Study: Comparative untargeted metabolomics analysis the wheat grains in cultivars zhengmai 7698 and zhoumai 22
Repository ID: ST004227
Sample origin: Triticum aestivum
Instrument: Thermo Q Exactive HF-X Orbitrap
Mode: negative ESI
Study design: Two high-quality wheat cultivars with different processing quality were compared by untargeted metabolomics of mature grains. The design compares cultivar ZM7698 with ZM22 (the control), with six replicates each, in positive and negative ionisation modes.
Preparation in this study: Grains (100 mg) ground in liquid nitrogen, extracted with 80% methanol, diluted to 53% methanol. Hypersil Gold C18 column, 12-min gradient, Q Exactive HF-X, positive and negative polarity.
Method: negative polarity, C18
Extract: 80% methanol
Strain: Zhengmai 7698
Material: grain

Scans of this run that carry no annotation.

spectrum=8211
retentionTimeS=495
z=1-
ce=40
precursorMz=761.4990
# Product m/z;int
300.9696;100
301.0114;69
710.8037;41
97.0328;37
315.2319;29
85.0357;27

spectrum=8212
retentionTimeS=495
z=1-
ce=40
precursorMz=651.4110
# Product m/z;int
301.0108;100
300.9686;70
174.9571;45
342.6915;22
234.1766;22
64.9944;21
242.9447;21
139.0136;19
82.1040;18

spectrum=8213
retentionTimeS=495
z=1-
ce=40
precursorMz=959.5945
# Product m/z;int
213.8431;100
213.8172;32
301.0086;12
846.7949;10
300.9698;10
544.5685;8
219.8791;7
88.9003;7
124.0504;7

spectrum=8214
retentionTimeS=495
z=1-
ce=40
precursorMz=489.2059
# Product m/z;int
148.9559;100
213.8275;63
284.9315;57
216.9465;33
112.9860;27
213.7884;22
120.9614;21
353.2340;19
285.2471;18
301.0015;18

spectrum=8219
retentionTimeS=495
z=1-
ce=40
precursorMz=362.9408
# Product m/z;int
158.9777;100
295.2276;56
130.9825;51
226.9658;45
114.9876;22
317.2097;17
217.8931;12
217.8664;8
130.9720;7
302.9886;6

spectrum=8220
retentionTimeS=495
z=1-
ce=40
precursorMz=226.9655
# Product m/z;int
158.9776;100
130.9826;83
114.9877;17
162.9982;10
102.9875;10
142.9922;9
206.9890;8
178.9938;8
86.9933;7
70.9981;6

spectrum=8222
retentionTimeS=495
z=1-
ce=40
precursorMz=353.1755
# Product m/z;int
285.2437;100
148.9564;33
180.0421;25
216.9444;14
120.9611;11
300.9711;11
96.9588;10
284.1051;9
301.0147;8
292.9867;4

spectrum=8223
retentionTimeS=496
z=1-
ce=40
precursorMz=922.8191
# Product m/z;int
216.2100;100
300.9966;37
216.1840;32
134.9815;15
641.3739;15

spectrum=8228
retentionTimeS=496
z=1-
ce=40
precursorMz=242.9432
# Product m/z;int
174.9554;100
146.9602;70
118.9651;15
59.0126;6
215.0399;3
160.9760;3
174.9930;1

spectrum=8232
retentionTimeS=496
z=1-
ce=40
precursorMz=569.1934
# Product m/z;int
112.9844;100
297.2431;42
365.2301;37
301.0062;19
168.9907;16
180.9749;13
318.9829;9
248.9624;7
268.9874;7
218.9875;6

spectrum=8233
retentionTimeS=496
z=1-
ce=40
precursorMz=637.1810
# Product m/z;int
300.9904;100
112.9850;21
347.1443;14
262.0034;13
128.9522;12
479.2044;12
78.0238;12
158.9013;11
54.9342;11

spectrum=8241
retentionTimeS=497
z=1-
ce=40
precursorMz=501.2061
# Product m/z;int
112.9845;100
365.2302;82
297.2435;74
301.0118;11
180.9743;11
300.9680;8
276.9927;4
433.2262;3

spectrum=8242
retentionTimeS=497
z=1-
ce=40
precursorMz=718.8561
# Product m/z;int
300.9923;100
388.2090;35
229.0840;35
465.9276;32
128.1059;29
74.1048;29
119.0229;28
76.0829;26

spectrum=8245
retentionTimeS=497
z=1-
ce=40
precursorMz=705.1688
# Product m/z;int
300.9699;100
301.0132;84
112.9858;57
315.7108;30
145.0917;28
396.7092;26
82.0227;25

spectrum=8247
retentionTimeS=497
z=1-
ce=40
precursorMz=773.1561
# Product m/z;int
300.9931;100
112.9857;40
259.8942;39
117.1457;30

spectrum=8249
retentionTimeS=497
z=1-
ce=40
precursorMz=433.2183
# Product m/z;int
297.2431;100
365.2301;98
112.9844;80
300.9963;10
297.2078;3
279.2345;3
160.9772;3
317.2108;3
284.9760;2
365.1797;2

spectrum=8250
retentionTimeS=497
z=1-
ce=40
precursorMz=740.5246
# Product m/z;int
281.2487;100
279.2323;77
301.0068;60
152.9953;57
78.9577;55
740.5287;53
277.2208;28
710.1772;20
300.9652;20
255.2343;17

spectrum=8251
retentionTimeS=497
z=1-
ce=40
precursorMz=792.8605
# Product m/z;int
300.9842;100
565.4438;25
232.7346;23
112.9864;22
199.9707;21

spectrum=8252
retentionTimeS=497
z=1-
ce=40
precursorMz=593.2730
# Product m/z;int
593.2728;100
214.8333;71
152.9948;62
277.2175;39
78.9578;35
301.0018;18
241.0144;15
223.0047;12
315.0528;10
300.9681;7

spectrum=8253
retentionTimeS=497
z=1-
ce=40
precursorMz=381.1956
# Product m/z;int
381.1955;100
351.1852;16
300.9849;12
176.9623;7
349.1743;6
174.9570;6
353.2055;5
379.1857;5
331.1637;4
340.9866;3

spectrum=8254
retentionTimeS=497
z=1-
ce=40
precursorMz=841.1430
# Product m/z;int
213.4273;100
300.9836;30
213.4533;12
62.4490;10
133.1842;6
62.4520;6
106.6383;6
93.5336;6
149.7669;6
69.0526;6

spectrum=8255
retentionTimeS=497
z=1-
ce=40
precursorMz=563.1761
# Product m/z;int
381.1964;100
174.9554;87
112.9846;82
290.9488;69
146.9602;47
300.9829;36
222.9639;27
358.9411;23
154.9735;21
427.2039;21

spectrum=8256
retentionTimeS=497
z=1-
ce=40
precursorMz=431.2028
# Product m/z;int
158.9779;100
110.9748;85
226.9657;70
216.1217;63
112.9844;63
214.2725;48
363.2212;48
216.1440;36
295.2314;36
130.9840;31

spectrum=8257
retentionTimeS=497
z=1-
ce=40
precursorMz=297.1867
# Product m/z;int
297.1890;100
279.2334;49
251.2375;30
295.2280;22

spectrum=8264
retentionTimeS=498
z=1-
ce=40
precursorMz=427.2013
# Product m/z;int
381.1961;100
112.9845;17
222.9603;11
351.1848;9
300.9858;8
290.9528;7
154.9750;6
353.2070;5
427.2016;5
379.1879;4

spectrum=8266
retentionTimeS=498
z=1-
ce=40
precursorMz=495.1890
# Product m/z;int
381.1962;100
112.9844;38
174.9554;36
290.9489;28
146.9604;24
300.9761;17
427.2067;17
222.9645;13
154.9746;8
351.1908;8

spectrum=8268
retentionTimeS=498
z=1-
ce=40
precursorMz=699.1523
# Product m/z;int
300.9897;100
62.0887;11
142.8451;11
469.7486;10

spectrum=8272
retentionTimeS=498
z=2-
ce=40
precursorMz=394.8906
# Product m/z;int
190.9277;100
146.9379;95
102.9474;59
220.0287;36
220.0030;30
258.9181;27
214.6546;23
375.0002;20
300.9814;18
314.9927;17

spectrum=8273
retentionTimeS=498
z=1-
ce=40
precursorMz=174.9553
# Product m/z;int
146.9602;100
118.9651;30
174.9554;16
160.9760;4
146.9815;1
102.9699;1

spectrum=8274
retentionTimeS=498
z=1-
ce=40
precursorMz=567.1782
# Product m/z;int
112.9844;100
300.9808;97
158.9774;66
226.9677;29
110.9753;26
363.2172;26
130.9832;25
294.9563;25
114.9878;19
210.7888;14

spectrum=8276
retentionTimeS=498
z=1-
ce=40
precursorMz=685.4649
# Product m/z;int
216.1265;100
297.2477;98
300.9765;83
365.2355;75
216.1061;75
301.0198;40
216.1464;36
617.4866;30
593.2476;25
303.0741;23

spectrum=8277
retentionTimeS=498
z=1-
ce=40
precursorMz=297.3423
# Product m/z;int
279.2326;100
251.2383;93
295.2283;67

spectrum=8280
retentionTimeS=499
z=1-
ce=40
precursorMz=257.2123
# Product m/z;int
257.2122;100
211.2067;32
217.0141;21
237.0005;11
140.9964;9
188.9980;9
92.9952;8
239.2030;7
209.0057;6
190.9949;6

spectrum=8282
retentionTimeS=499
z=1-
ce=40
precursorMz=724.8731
# Product m/z;int
301.0028;100
112.9853;90
582.4919;55
300.9709;54
272.0550;48
129.8649;41
148.0357;40

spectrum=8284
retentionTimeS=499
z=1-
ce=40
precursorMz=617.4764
# Product m/z;int
297.2435;100
617.4762;43
300.9843;14
216.1304;12
216.1094;11
317.2133;5
216.0874;5
216.1506;4
301.0254;4
209.0491;3

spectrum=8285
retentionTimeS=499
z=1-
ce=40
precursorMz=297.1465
# Product m/z;int
279.2331;100
251.2411;88
295.2307;69

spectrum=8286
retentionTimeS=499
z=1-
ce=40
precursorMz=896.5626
# Product m/z;int
213.7688;100
300.9804;22
161.9214;6
300.8331;5
130.9477;5

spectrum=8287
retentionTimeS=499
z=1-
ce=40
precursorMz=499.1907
# Product m/z;int
300.9920;100
158.9776;97
112.9848;85
363.2211;51
226.9695;45
130.9843;38
110.9758;28
295.2302;18
114.9887;16
294.9567;15

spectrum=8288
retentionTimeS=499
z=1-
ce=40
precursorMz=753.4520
# Product m/z;int
300.9834;100
710.4919;30
297.2444;15
251.1172;13
149.8298;13
333.4144;12
459.8275;12

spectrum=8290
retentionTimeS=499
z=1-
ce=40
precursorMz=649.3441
# Product m/z;int
301.0073;100
300.9655;36
237.2129;21
239.1836;20
79.0482;18
89.8680;18
77.9650;17
58.9212;16

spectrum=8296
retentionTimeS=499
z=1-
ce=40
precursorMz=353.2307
# Product m/z;int
285.2437;100
148.9566;29
96.9590;18
216.9445;15
216.1174;15
215.1678;12
120.9620;12
215.2045;12
177.0928;11
216.1393;10

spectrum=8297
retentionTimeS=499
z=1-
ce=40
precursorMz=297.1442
# Product m/z;int
279.2334;100
297.1454;91
251.2381;89
295.2319;71

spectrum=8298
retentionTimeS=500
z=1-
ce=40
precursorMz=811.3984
# Product m/z;int
300.9923;100
710.2727;22
531.7664;16
336.8127;16
567.4893;15
577.5064;15
585.7294;14
71.0772;14

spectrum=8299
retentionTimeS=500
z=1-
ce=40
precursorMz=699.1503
# Product m/z;int
300.9873;100
412.9951;11
472.9795;11
85.9282;11

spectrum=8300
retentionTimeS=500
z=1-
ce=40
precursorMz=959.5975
# Product m/z;int
300.9713;100
301.0148;68
710.6542;62
207.2185;20
513.6983;19
95.0831;18
211.7794;17
254.9772;17

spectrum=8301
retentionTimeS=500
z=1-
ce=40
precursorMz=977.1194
# Product m/z;int
300.9772;100
301.0142;61
314.2040;39
733.3469;34
656.5756;34
513.3497;33
468.8954;32
242.8396;31

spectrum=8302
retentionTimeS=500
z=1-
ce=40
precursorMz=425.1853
# Product m/z;int
425.1851;100
300.9894;20
288.9371;16
379.1848;15
174.9577;15
112.9856;14
324.9947;12
104.9529;12
160.9768;10
146.9617;10

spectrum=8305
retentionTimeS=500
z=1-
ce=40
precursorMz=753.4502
# Product m/z;int
217.2124;100
217.1869;51
301.0044;29
300.9717;24
407.0366;18
354.2202;18

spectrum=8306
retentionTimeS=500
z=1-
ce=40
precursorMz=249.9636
# Product m/z;int
113.9877;100
112.9844;97
181.9782;4
242.7666;4
166.0709;3

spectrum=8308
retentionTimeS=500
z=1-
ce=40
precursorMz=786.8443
# Product m/z;int
216.1148;100
216.1360;80
300.9671;44
301.0121;43
216.0949;38
516.1336;27
216.1622;26
141.9663;21
710.1859;18
100.0982;18

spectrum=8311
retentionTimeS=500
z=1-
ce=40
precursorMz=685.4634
# Product m/z;int
300.9909;100
297.2472;15
304.0932;12
388.6637;11
396.6989;11
650.9044;11
109.9963;10
55.9096;10
417.0454;10
115.1202;10

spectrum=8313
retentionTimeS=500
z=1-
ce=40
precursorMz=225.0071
# Product m/z;int
225.0068;100
208.9759;89
89.0232;21
204.9893;20
157.0112;11
74.9901;8
176.9982;7
217.9256;6
150.9897;6
185.0045;4

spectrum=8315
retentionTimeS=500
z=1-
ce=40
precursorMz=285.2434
# Product m/z;int
285.2437;100
148.9566;6
215.0696;4
264.9946;4
120.9613;3
215.0430;3
239.2390;3
216.9928;2
244.9869;2
178.9945;2

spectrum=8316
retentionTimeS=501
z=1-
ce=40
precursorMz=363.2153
# Product m/z;int
295.2279;100
158.9777;90
363.2152;70
130.9827;42
226.9658;37
214.9176;22
114.9876;17
277.2174;17
317.2095;14
214.8928;11

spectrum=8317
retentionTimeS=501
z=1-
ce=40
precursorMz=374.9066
# Product m/z;int
333.3165;100
102.9556;27
81.0333;26
331.3374;22
122.0377;14
112.9854;10

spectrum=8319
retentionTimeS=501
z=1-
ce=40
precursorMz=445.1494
# Product m/z;int
309.1743;100
96.9589;27
104.9527;23
301.0054;17
240.9305;15
377.1682;10
309.2820;8
177.0934;7
110.9749;7
112.9852;7

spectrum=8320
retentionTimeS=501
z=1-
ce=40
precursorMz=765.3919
# Product m/z;int
300.9762;100
301.0186;32
710.2355;25
254.9258;18
610.2418;18
710.0246;17
182.1065;16
407.6935;14

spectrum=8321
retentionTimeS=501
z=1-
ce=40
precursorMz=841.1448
# Product m/z;int
300.9819;100
338.7173;20
94.8563;20
261.1062;18
168.8333;16

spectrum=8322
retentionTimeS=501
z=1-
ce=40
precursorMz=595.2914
# Product m/z;int
595.2891;100
152.9946;75
78.9586;58
300.9772;57
527.2946;24
301.0190;14
223.0028;13
279.2370;12
241.0141;12
277.2240;12

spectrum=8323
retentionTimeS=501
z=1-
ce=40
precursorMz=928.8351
# Product m/z;int
215.8515;100
301.0000;32
215.8771;23
311.7379;14
236.7625;11

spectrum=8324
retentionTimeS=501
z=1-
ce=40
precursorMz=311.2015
# Product m/z;int
174.9554;100
146.9602;51
183.0114;29
98.9548;21
149.0962;9
118.9652;8
242.9434;8
96.9590;6
98.9631;4
160.9758;2

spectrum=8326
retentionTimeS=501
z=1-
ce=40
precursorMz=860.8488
# Product m/z;int
300.9900;100
710.0571;30
62.5435;21
62.5403;14
75.4298;12
143.6396;12
181.9334;11
134.2445;10
59.7780;10

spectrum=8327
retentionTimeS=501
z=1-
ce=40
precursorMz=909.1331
# Product m/z;int
214.1917;100
300.9879;28
233.0225;7
657.3416;7
76.0112;7
291.7364;6

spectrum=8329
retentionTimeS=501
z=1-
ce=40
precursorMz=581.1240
# Product m/z;int
309.1748;100
214.0982;73
377.1610;41
214.0721;29
300.9858;26
104.9538;25
96.9596;23
240.9324;17
112.9854;17
308.9222;14

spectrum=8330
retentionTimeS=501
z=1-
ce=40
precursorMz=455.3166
# Product m/z;int
455.3206;100
112.9845;51
300.9992;46
411.3280;34
227.2049;19
114.9897;19
250.9672;12
180.9727;9
236.2357;7
108.9564;6

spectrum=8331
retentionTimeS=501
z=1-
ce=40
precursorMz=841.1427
# Product m/z;int
300.9781;100
301.0208;33
710.0739;22
710.1943;21
169.8285;16
450.8133;15
161.9260;13

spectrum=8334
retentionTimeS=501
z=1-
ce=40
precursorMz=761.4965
# Product m/z;int
300.9817;100
711.2138;32
604.3816;23
279.2349;20
119.8646;20
576.4651;18
507.1596;18

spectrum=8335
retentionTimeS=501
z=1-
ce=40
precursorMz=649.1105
# Product m/z;int
301.0021;100
377.1633;31
305.9436;30
56.9048;28

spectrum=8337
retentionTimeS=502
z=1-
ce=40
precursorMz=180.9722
# Product m/z;int
112.9845;100
101.0243;2
71.0133;1
166.0283;1
89.0241;1
59.0132;1
68.9952;1
161.0042;1

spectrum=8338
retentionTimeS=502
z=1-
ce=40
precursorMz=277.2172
# Product m/z;int
277.2170;100
192.9909;7
256.9868;7
121.0294;7
228.9904;4
209.0039;4
79.9564;4
236.9980;2
188.9977;2
205.1610;2

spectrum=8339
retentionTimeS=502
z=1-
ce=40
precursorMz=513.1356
# Product m/z;int
309.1740;100
104.9528;35
300.9968;35
96.9599;21
377.1664;20
240.9338;16
277.2211;16
308.9190;13
112.9857;13
300.9560;7

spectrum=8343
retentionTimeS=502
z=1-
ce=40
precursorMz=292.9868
# Product m/z;int
96.9589;100
89.0233;64
157.0108;51
292.9901;20
252.9936;16
273.0003;16
178.9932;7
191.8131;6
287.3084;6
52.8965;5

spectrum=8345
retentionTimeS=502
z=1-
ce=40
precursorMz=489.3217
# Product m/z;int
300.9888;100
148.9563;93
284.9313;54
120.9614;26
216.9465;23
427.3280;14
294.2671;11
290.0786;10

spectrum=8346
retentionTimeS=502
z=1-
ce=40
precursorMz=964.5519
# Product m/z;int
301.0164;100
221.6092;80
300.9647;62
221.6312;62
277.9044;48
269.4111;36
152.6817;33

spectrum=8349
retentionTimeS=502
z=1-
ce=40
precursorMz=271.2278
# Product m/z;int
271.2279;100
225.2220;9
204.9920;7
250.9965;6
202.9947;5
169.1610;5
230.9882;3
211.0009;3
187.0001;2
182.9871;2

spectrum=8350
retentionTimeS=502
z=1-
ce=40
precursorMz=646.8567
# Product m/z;int
301.0066;100
502.1778;19
63.8884;17
135.9155;15

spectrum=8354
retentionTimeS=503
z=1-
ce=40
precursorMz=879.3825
# Product m/z;int
300.9968;100
710.1694;32
161.0087;18
398.2180;18
488.1503;16
482.2370;15
431.8990;14
360.7462;14
67.0353;13

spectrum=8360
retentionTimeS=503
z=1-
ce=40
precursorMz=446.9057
# Product m/z;int
174.9554;100
146.9603;48
242.9435;47
300.9892;7
225.0079;7
310.9299;6
311.1684;6
118.9653;4
208.9788;2
242.9176;2

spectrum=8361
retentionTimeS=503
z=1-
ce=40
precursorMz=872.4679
# Product m/z;int
301.0115;100
300.9689;89
710.1771;69
663.7413;35
807.7814;28
289.3054;24
197.9551;24

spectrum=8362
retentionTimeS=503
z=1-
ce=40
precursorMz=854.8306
# Product m/z;int
300.9952;100
775.1006;19
226.0393;17
268.2354;17
534.3890;17
91.1239;14

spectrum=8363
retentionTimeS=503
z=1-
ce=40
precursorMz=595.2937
# Product m/z;int
595.2884;100
215.8244;82
152.9949;76
78.9578;57
527.2914;31
279.2351;18
300.9740;15
241.0144;14
301.0126;14
171.0065;12

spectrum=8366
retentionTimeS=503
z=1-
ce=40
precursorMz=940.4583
# Product m/z;int
300.9928;100
736.5121;24
263.9976;21
283.8984;20
531.8090;19
337.2372;17
122.9907;17
76.9787;17

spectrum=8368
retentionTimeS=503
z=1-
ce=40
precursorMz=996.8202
# Product m/z;int
300.9920;100
489.2688;24
963.9290;24
462.1945;23
624.7296;23
280.3197;19
595.5490;19
301.0410;19
710.3868;17

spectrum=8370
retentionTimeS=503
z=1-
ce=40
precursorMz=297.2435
# Product m/z;int
297.2435;100
214.8957;2
279.2321;2
214.9209;1
251.2382;1
295.2293;1

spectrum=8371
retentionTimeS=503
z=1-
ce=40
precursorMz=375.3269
# Product m/z;int
375.3268;100
333.3163;6
102.9558;2
81.0333;2
300.9754;1
331.3376;1
122.0374;1
112.9853;1

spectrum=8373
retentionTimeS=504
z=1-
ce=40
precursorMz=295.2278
# Product m/z;int
295.2276;100
158.9776;33
277.2170;23
130.9826;19
171.1018;16
114.9876;6
226.9662;5
195.1387;4
206.9885;2
86.9928;2

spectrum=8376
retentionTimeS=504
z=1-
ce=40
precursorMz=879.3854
# Product m/z;int
300.9762;100
771.8174;33
412.7459;32
276.0272;31
532.2053;30
477.8187;30
134.9335;27

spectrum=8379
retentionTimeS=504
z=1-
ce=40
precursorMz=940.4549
# Product m/z;int
301.0015;100
300.9451;34
328.9470;26
709.5927;24

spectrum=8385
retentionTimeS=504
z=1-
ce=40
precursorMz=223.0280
# Product m/z;int
223.0278;100
74.9895;9
149.0085;8
206.9966;4
93.0000;2
202.9923;1
182.9872;1
116.9946;1
154.9951;1
92.9946;1

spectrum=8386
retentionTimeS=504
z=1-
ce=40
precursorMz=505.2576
# Product m/z;int
277.2173;100
505.2574;58
152.9949;16
164.9271;8
174.9573;5
78.9584;5
232.9168;4
300.9807;3
146.9617;3
227.0330;3

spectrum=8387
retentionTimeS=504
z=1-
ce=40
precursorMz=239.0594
# Product m/z;int
223.0280;100
102.9556;28
91.0209;8
74.9897;6
214.8680;6
223.0047;5
222.9936;3
112.9859;3
149.0110;2
218.9907;2

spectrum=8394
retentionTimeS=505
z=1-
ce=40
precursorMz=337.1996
# Product m/z;int
269.2125;100
337.2000;54
59.0127;30
197.1904;19
300.9961;9
316.9914;7
96.9599;5
132.9794;4
71.0131;4
57.0336;3

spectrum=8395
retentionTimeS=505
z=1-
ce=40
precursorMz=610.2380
# Product m/z;int
300.9810;100
474.2653;33
277.2209;22
78.9585;14

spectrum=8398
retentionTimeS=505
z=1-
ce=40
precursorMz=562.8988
# Product m/z;int
277.2174;100
502.2944;60
503.2967;8
278.2204;7
112.9843;6
290.9493;6
78.9579;5
242.0831;4
277.1840;3
215.2678;3

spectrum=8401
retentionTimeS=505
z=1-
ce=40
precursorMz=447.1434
# Product m/z;int
174.9553;100
242.9435;46
146.9602;46
311.1686;11
225.0074;5
310.9300;5
118.9652;4
214.1662;3
214.1264;3
174.9306;2

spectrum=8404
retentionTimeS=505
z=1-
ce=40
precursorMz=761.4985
# Product m/z;int
300.9775;100
279.2369;59
91.1075;28
304.8495;28
605.7909;27
54.0261;26
271.2331;26
406.7989;25
491.5823;25

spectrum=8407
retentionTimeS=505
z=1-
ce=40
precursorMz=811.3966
# Product m/z;int
300.9886;100
584.8600;25
82.9387;24
283.9798;22
371.3260;20
109.0499;19
263.7132;19

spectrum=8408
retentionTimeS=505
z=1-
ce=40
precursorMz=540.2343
# Product m/z;int
152.9949;100
540.2344;82
78.9579;62
301.0053;20
262.0136;8
453.2052;8
280.0246;8
300.9627;8
277.2203;7
190.9758;4

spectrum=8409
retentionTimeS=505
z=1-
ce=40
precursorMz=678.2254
# Product m/z;int
214.1991;100
214.2253;35
301.0044;29
474.2663;14
214.2535;10
56.9136;8
63.0886;8

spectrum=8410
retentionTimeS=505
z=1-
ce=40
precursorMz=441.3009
# Product m/z;int
441.3017;100
174.9553;39
304.9139;26
146.9602;21
311.1689;14
301.0119;11
397.3104;9
183.0119;8
300.9687;8
371.2932;6

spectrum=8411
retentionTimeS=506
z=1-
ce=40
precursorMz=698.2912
# Product m/z;int
300.9729;100
112.9854;61
660.6180;47
498.3135;44

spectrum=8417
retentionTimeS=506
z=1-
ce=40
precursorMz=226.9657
# Product m/z;int
158.9777;100
130.9826;90
215.0737;19
114.9876;17
102.9877;12
162.9990;10
206.9898;9
178.9937;9
215.0468;9
142.9930;8

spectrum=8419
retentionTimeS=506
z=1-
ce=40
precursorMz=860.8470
# Product m/z;int
216.1947;100
301.0085;17
466.5428;15
147.4127;12
74.7040;12
62.3879;10

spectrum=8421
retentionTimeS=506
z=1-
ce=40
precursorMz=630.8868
# Product m/z;int
112.9856;100
300.9702;72
301.0119;54
379.4108;33
315.7041;27
555.3579;23
69.0306;21

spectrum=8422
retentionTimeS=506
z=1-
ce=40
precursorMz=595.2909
# Product m/z;int
213.7737;100
595.2891;61
152.9949;42
78.9578;25
301.0019;21
279.2345;12
241.0112;7
213.7955;6
557.3099;6
499.3048;5

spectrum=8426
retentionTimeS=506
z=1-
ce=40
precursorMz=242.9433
# Product m/z;int
174.9553;100
146.9602;72
118.9651;15
160.9760;3
175.0014;1

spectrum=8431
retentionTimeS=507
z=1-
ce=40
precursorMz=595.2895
# Product m/z;int
595.2913;100
152.9950;82
300.9868;67
78.9579;55
279.2375;40
241.0154;18
526.1760;12
503.9163;11
119.1388;11
52.0388;11

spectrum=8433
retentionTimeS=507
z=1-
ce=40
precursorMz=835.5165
# Product m/z;int
301.0016;100
62.4645;32
400.5341;23
184.4736;23
135.4251;21
95.2836;20
124.3521;18
70.9855;17

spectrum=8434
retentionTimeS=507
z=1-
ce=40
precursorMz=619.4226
# Product m/z;int
221.6270;100
221.6066;94
300.9635;90
301.0120;64
221.5844;59
267.3413;57
124.6741;57
144.1986;55
56.8552;52
93.2079;52

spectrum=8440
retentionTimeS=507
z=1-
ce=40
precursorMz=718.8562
# Product m/z;int
215.6316;100
215.6054;30
300.9804;21
62.3939;16
60.0965;13
91.6792;13
60.8127;12

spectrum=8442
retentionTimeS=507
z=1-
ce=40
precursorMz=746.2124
# Product m/z;int
281.2493;100
300.9767;85
282.2564;73
710.6046;43
255.2353;38
256.2384;37
301.0178;29
78.9582;28
514.8652;23
410.1146;21

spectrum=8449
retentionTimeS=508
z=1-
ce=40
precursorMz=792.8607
# Product m/z;int
301.0032;100
710.1426;48
300.9623;37
112.9852;33
267.1982;17
71.0308;17
357.1737;16
113.1367;15

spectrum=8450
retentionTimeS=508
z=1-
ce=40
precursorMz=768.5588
# Product m/z;int
281.2489;100
279.2328;88
78.9579;17
300.9930;10
168.0444;5
224.0697;4
277.2179;4
59.0128;4
71.0129;4
141.1082;3

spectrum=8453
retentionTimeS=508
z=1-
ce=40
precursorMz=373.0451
# Product m/z;int
357.0138;100
225.0076;51
174.9552;45
373.0504;32
208.9755;27
146.9602;25
304.9200;24
301.0101;16
358.9979;13
300.9682;11

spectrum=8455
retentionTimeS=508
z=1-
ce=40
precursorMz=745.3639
# Product m/z;int
281.2521;100
301.0064;85
282.2552;65
255.2344;53
300.9696;50
256.2420;32
511.3224;32
451.4799;29
343.0234;27
475.4961;27

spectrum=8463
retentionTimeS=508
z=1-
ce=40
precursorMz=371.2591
# Product m/z;int
371.2590;100
166.9257;5
300.9733;3
174.9565;3
350.9879;3
112.9850;2
138.9290;2
234.9132;2
330.9899;2
146.9618;2

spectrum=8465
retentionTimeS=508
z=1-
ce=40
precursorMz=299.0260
# Product m/z;int
282.9949;100
266.9632;36
150.9883;33
278.9921;21
281.2531;18
238.9962;15
259.0029;13
94.9244;10
208.9776;10
297.2474;10

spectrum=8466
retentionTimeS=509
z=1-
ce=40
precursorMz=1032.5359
# Product m/z;int
300.9968;100
79.0549;24
161.8450;23
112.9848;21
